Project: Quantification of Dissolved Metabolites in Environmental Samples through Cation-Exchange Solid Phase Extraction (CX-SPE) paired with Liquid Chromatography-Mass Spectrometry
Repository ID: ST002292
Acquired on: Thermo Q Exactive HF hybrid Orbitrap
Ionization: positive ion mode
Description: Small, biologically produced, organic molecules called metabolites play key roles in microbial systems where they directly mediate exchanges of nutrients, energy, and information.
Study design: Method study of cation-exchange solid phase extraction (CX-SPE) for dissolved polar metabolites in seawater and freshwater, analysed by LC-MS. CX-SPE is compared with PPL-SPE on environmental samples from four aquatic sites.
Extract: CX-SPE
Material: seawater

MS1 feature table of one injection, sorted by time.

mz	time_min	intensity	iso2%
223.977	4.36	6.3e4	-
182.118	4.36	3.0e4	-
88.022	4.36	2.1e4	-
175.098	4.36	2.1e4	-
410.184	4.36	2.0e4	-
405.200	4.37	7.5e4	-
475.297	4.37	3.0e4	-
202.108	4.37	2.7e4	-
151.033	4.37	2.4e4	-
505.121	4.37	2.3e4	-
216.124	4.37	1.9e4	-
105.074	4.37	1.6e4	-
292.015	4.39	5.4e4	-
140.034	4.39	2.6e4	-
164.107	4.39	2.4e4	-
192.066	4.39	2.2e4	-
708.512	4.39	2.0e4	-
308.197	4.39	2.0e4	-
95.050	4.39	1.9e4	-
445.667	4.39	1.7e4	-
122.024	4.40	3.9e4	-
163.123	4.40	2.2e4	-
452.322	4.40	2.1e4	-
131.082	4.40	1.7e4	-
474.145	4.42	2.2e4	-
251.223	4.42	1.9e4	-
227.183	4.42	1.8e4	-
227.254	4.44	2.3e4	-
108.056	4.44	1.8e4	-
148.112	4.44	1.7e4	-
294.033	4.45	3.3e4	-
467.147	4.45	2.8e4	-
178.986	4.45	2.5e4	-
302.139	4.45	2.0e4	-
317.171	4.45	1.8e4	-
319.055	4.45	1.7e4	-
139.050	4.47	1.4e5	-
313.996	4.47	4.4e4	-
358.163	4.47	2.7e4	-
217.107	4.47	2.7e4	-
